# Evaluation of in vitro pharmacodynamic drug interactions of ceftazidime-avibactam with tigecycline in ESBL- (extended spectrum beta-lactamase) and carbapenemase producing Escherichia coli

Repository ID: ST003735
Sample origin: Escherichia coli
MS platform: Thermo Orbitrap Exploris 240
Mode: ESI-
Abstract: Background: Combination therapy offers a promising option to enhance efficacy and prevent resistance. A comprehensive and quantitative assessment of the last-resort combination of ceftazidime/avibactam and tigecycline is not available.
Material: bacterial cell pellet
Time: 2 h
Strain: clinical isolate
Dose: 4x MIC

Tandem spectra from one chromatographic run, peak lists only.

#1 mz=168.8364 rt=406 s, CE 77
168.8365=100
58.2472=2
90.7904=2
131.2474=2
52.2962=2
51.5891=2
46.6038=2
87.5301=2
109.7725=2
41.5313=1

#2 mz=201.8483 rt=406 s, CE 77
61.9884=100
59.0139=78
61.9919=13
134.1724=10

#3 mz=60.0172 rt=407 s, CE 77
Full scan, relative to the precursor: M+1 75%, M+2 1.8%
60.0173=100

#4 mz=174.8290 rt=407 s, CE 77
174.8289=100
44.7191=5
95.2080=5
49.7929=5
97.1536=4
153.6331=4

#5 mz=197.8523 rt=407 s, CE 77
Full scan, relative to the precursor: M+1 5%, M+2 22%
61.9884=100
116.0719=8
45.9936=6
88.5202=3
53.6099=3
131.7778=3
144.2611=3

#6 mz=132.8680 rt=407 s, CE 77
132.8681=100
50.0408=2
47.4492=2

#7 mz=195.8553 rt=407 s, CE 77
61.9885=100
45.9936=5
147.2879=4
151.8027=4
60.6082=4
130.6740=3
72.4343=3

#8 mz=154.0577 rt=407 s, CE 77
47.9995=100
42.5480=4
64.6143=4
87.0788=4
58.5034=4
67.2445=4
98.2784=4
78.6529=4

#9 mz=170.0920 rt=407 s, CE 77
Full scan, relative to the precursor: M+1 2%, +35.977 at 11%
153.0662=100
170.0924=49
72.0090=37
134.8646=21

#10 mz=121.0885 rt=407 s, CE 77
121.0887=100
121.0303=2
121.1115=1
121.0656=1

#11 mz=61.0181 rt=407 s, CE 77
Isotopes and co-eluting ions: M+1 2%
61.0181=100

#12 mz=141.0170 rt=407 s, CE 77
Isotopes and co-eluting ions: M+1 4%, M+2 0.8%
59.0139=100

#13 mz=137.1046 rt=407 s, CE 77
137.1047=100
99.9261=5
61.9565=3

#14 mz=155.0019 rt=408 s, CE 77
47.5254=100
48.6631=98
41.0050=92
81.7762=91
93.0042=89
53.9811=85
43.1511=80
68.2454=79
40.3170=79

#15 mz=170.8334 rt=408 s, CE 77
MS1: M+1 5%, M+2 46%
170.8335=100
42.9402=1
58.9844=1

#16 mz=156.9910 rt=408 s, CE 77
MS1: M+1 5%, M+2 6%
59.0139=100
75.9161=7
63.0897=7

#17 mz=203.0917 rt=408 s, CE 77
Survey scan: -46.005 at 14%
121.0886=100
59.0138=46
148.3741=7
133.0033=7
83.7629=7
54.4675=7

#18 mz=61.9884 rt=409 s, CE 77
61.9884=100
45.9935=6

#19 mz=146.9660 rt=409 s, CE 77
61.9884=100
45.9935=3

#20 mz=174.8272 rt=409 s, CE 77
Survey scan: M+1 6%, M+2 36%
174.8288=100
132.2849=6
100.8308=5
66.2804=5

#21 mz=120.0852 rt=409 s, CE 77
120.0853=100
61.9884=78
49.1641=6
53.3673=6
114.5764=6
40.3706=6
66.5520=6

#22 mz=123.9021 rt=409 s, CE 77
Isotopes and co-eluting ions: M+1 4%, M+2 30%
123.9023=100
73.8645=7
60.2318=6
71.1146=6
53.3017=6

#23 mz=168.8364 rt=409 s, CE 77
168.8364=100
84.7441=2
58.7367=2
48.9841=2
167.2621=2
62.4100=2
76.6137=2
98.4038=2
63.1239=2

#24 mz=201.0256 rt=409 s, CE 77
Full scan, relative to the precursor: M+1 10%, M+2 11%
59.0139=100
201.0260=8
61.9886=8
157.0360=7

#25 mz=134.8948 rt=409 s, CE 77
134.8948=100
99.9258=16
93.8812=2
69.9748=2
124.0058=2
41.0044=2

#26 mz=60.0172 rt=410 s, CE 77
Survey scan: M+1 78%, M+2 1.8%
60.0173=100

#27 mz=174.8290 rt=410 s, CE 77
174.8290=100
57.3712=6
78.4505=6
82.2111=5
118.7920=5

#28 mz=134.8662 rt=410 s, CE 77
134.8657=100
99.9260=15

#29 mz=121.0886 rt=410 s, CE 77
121.0887=100
121.0298=3
121.0651=1
121.0584=1

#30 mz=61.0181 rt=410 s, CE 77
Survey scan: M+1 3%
61.0181=100

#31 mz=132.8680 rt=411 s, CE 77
132.8680=100
63.3699=2
99.0911=2

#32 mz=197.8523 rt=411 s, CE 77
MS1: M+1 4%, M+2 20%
61.9884=100
116.0721=12
92.9120=4
150.9911=3
89.8648=3

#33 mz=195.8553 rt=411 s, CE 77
61.9884=100
45.9935=6
90.2145=5
166.0790=4
61.4368=4
111.4083=4
48.7037=4
67.5829=4
102.5178=4

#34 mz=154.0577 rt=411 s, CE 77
47.9995=100
72.1638=5
55.1445=5
44.7879=5
83.1437=4
99.1806=4
98.3757=4
45.9179=4
88.7013=4

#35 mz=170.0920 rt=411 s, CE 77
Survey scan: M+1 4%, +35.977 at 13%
153.0652=100
170.0931=60
72.0093=57
134.8653=47

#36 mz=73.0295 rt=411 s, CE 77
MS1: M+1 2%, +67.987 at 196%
73.0296=100
43.5213=3

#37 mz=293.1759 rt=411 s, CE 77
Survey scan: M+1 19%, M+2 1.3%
221.1548=100
220.1470=51
236.1055=50
71.0140=7
192.1169=7
290.2906=5
171.8680=4
248.9328=4

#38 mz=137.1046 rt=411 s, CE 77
137.1047=100
99.9261=12
48.0321=3
99.8918=3
67.0533=3

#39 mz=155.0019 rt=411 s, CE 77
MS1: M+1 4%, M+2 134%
96.1186=100
109.9636=99
61.0439=91

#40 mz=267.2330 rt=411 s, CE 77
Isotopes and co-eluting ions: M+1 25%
267.2314=100
53.0142=19
50.0668=18

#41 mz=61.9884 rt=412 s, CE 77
61.9884=100
45.9935=7

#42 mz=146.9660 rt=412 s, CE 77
61.9884=100
45.9935=5

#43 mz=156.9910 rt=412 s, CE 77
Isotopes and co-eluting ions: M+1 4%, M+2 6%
59.0139=100
111.4985=7

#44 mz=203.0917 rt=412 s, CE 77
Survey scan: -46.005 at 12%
121.0886=100
59.0137=36
77.0862=6
85.0516=5
87.0804=5
137.9302=5

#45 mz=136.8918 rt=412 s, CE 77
136.8917=100
99.9256=17
46.9163=4
74.9258=3

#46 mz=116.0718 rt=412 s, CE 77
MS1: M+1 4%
116.0719=100
116.0254=1
116.0508=1

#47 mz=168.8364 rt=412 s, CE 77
168.8364=100
77.7809=4
65.9813=4
142.5771=4
73.5137=3
87.2770=3

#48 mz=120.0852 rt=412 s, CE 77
120.0853=100
61.9884=45
64.8855=3

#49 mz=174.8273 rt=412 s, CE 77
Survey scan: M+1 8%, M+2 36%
174.8287=100
70.2822=6
121.7717=6
113.4515=5
53.7884=5
68.6929=5
41.1580=5
43.1062=4

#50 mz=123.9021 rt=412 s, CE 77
123.9022=100
63.3364=7
76.3919=6
104.2387=6
108.4794=6

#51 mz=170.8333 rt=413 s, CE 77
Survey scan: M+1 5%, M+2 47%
170.8334=100
63.9037=2
141.1007=2

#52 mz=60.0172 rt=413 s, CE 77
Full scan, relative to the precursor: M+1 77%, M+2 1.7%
60.0173=100

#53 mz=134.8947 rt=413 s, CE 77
134.8948=100
99.9259=14
52.8972=1

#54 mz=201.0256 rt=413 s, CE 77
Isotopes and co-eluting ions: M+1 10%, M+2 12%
59.0139=100
201.0258=7
61.9884=5
157.0361=5

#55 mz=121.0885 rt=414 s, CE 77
121.0887=100
121.1120=1
121.0300=1

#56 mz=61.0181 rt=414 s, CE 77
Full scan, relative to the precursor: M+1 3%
61.0181=100

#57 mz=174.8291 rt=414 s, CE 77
174.8288=100
100.6798=5
48.8596=5
83.3548=5
170.2903=5
68.1095=5
52.2841=4

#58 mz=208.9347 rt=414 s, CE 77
95.3194=100
118.3599=97
120.1705=96
47.0832=93
149.2580=92
51.4506=91
91.7056=91
196.2219=90
109.9436=88
147.2710=80
108.4037=79

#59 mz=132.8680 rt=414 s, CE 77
132.8680=100
77.0378=2
105.9978=2
80.8844=2

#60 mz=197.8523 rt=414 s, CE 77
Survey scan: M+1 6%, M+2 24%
61.9885=100
116.0716=28
82.7661=5
98.2619=5
68.1366=5
166.6409=5
104.2260=5
95.0584=5

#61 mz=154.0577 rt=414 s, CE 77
47.9995=100
40.3407=5
125.4103=5
45.5778=5
50.7765=4

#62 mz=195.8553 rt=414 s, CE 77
61.9885=100
65.8957=7
87.1955=7
146.4439=7
192.1015=7
171.5724=6

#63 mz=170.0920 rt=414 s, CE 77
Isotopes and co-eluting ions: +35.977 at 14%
170.0922=100
153.0661=97
134.8662=77
72.0094=56

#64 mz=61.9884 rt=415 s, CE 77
61.9884=100
45.9935=7

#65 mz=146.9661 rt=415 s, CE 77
61.9884=100
45.9935=4

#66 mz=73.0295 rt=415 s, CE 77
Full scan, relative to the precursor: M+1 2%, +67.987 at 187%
73.0296=100
56.1062=4

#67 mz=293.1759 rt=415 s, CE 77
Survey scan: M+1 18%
221.1549=100
236.1058=61
220.1469=52
71.0141=7
192.1158=6

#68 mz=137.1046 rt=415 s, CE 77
137.1046=100
99.9260=15
81.1059=4
88.0728=4
46.9489=3

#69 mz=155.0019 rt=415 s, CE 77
84.2143=100
127.8981=100
60.1075=93
42.9970=89
58.7654=86

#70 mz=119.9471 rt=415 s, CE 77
61.9884=100
114.0724=6

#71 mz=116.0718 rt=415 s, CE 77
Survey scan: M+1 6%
116.0719=100
116.0499=1
116.1059=1

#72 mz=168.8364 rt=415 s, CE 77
168.8365=100
151.1144=4
50.9996=4
138.0426=4
92.0739=4

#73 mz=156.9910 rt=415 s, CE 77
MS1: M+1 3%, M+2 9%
59.0139=100
112.9230=11

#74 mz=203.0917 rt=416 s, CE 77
121.0886=100
59.0139=35
62.0434=6
124.3596=6
83.1793=5
106.1855=5

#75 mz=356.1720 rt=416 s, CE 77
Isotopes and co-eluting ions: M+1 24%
111.3186=100
53.9178=95
69.0729=92
72.5750=89
77.5158=84
68.5414=83

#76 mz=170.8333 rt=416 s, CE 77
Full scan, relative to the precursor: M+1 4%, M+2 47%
170.8334=100
127.0763=4
92.9371=2

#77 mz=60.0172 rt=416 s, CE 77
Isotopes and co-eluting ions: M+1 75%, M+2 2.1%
60.0173=100
59.0139=1

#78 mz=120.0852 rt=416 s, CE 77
120.0853=100
61.9885=35
90.0123=2

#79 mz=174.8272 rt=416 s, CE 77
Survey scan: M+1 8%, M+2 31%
174.8286=100
50.0448=8
149.9437=8
89.8732=7

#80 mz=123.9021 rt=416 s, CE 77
123.9023=100
56.6642=8
86.4848=8
46.3528=8
57.6352=8
43.9676=8
58.5832=7
58.0401=7

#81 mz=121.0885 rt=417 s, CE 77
121.0887=100
121.0652=1
121.0298=1
121.0589=1

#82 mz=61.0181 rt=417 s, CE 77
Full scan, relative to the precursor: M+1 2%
61.0181=100

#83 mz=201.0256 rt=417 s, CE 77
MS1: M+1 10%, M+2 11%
59.0139=100
201.0268=8
157.0354=5
61.9885=4

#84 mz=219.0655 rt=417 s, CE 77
121.0885=100
51.0060=24
71.9380=20
151.0045=16
169.0334=15

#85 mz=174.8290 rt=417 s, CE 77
174.8286=100
109.7977=6
59.6014=6
40.7045=6
83.0858=5
45.8873=5

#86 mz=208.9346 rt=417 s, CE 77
143.2269=100
62.6812=90
135.1703=89
99.2432=88

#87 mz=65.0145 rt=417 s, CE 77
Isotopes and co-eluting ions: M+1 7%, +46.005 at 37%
65.0146=100
45.7556=5

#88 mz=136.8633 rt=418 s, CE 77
136.8631=100
99.9258=20

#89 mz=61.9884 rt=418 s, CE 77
61.9884=100
45.9935=7

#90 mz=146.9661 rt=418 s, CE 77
61.9884=100
45.9934=4

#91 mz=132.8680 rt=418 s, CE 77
132.8681=100
43.9971=2
42.9176=2
